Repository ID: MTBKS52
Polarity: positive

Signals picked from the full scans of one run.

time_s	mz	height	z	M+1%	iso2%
1065	548.519	1.1e2	-	-	-
1065	670.639	9.8e1	-	-	-
1065	586.526	8.5e1	-	-	-
1065	726.676	6.8e1	-	-	-
1065	484.483	5.1e1	-	-	-
1065	537.908	4.2e1	-	-	-
1065	401.931	3.8e1	-	-	-
1065	766.749	3.7e1	-	-	-
1066	524.520	1.0e2	-	-	-
1066	577.545	1.0e2	-	-	-
1066	548.510	9.1e1	-	-	-
1066	589.545	8.8e1	-	-	-
1066	730.711	8.7e1	-	-	-
1066	520.490	8.1e1	-	-	-
1066	715.674	6.2e1	-	-	-
1066	480.455	4.7e1	-	-	-
1066	704.701	1.1e2	-	-	-
1066	686.649	1.1e2	-	-	-
1066	643.593	1.1e2	-	-	-
1066	581.573	1.1e2	-	-	-
1066	546.501	8.6e1	-	-	-
1066	508.487	7.0e1	-	-	-
1066	498.499	6.1e1	-	-	-
1066	129.990	3.3e1	-	-	-
1067	631.597	1.1e2	-	-	-
1067	567.565	1.0e2	-	-	-
1067	563.531	9.8e1	-	-	-
1068	146.987	1.1e2	-	-	-
1069	103.960	1.1e2	-	-	-
1069	103.506	9.8e1	-	-	-
1069	451.790	7.8e1	-	-	-
1069	462.831	7.7e1	-	-	-
1069	109.965	7.0e1	-	-	-
1070	537.200	9.0e1	-	-	-
1070	108.962	3.0e1	-	-	-
1071	169.983	1.1e2	-	-	-
1071	304.891	6.4e1	-	-	-
1072	110.521	5.6e1	-	-	-
1072	109.023	2.5e1	-	-	-
1073	282.915	6.8e1	-	-	-
1073	126.965	4.6e1	-	-	-
1073	398.768	3.7e1	-	-	-
1074	174.962	1.1e2	-	-	-
1074	294.865	9.8e1	-	-	-
1074	537.210	2.1e1	-	-	-
1074	411.776	1.5e1	-	-	-
1075	271.893	3.5e1	-	-	-
1075	292.876	2.0e1	-	-	-
1075	127.974	2.5e1	-	-	-
1076	408.796	9.1e1	-	-	-
1076	139.972	9.0e1	-	-	-
1076	149.958	6.6e1	-	-	-
1076	453.797	5.2e1	-	-	-
1076	136.469	1.6e1	-	-	-
1076	142.968	8.9e1	-	-	-
1076	363.800	6.8e1	-	-	-
1076	304.898	6.3e1	-	-	-
1077	159.975	9.0e1	-	-	-
1077	147.973	8.8e1	-	-	-
1077	129.972	2.0e1	-	-	-
1077	148.471	1.1e1	-	-	-
1077	414.753	7.7e1	-	-	-
1077	143.964	4.6e1	-	-	-
1077	111.521	1.3e1	-	-	-
1078	151.954	2.3e1	-	-	-
1078	573.711	1.3e1	-	-	-
1078	310.850	6.3e1	-	-	-
1078	100.511	1.9e1	-	-	-
1078	558.726	1.2e1	-	-	-
1079	385.836	7.8e1	-	-	-
1079	386.837	6.5e1	-	-	-
1079	172.962	3.4e1	-	-	-
1079	236.951	3.1e1	-	-	-
1079	555.685	1.3e1	-	-	-
1079	184.977	5.4e1	-	-	-
1079	125.474	3.0e1	-	-	-
1080	114.970	8.0e1	-	-	-
1080	185.965	7.8e1	-	-	-
1080	171.996	6.7e1	-	-	-
1080	385.828	6.0e1	-	-	-
1080	155.993	2.6e1	-	-	-
1080	322.873	1.2e1	-	-	-
1080	673.652	1.4e1	-	-	-
1081	165.453	5.7e1	-	-	-
1081	145.944	3.0e1	-	-	-
1082	112.019	3.6e1	-	-	-
1082	191.930	1.6e1	-	-	-
1082	503.758	3.0e1	-	-	-
1082	206.451	9.7e0	-	-	-
1083	293.852	8.8e1	-	-	-
1083	146.979	2.9e1	-	-	-
1083	127.971	1.8e1	-	-	-
1083	195.920	1.7e1	-	-	-
1083	100.516	2.2e1	-	-	-
1083	540.698	1.6e1	-	-	-
1084	294.863	1.7e1	-	-	-
1084	541.717	1.2e1	-	-	-
1084	112.960	4.5e1	-	-	-
1084	603.658	2.0e1	-	-	-
1084	244.874	2.0e1	-	-	-
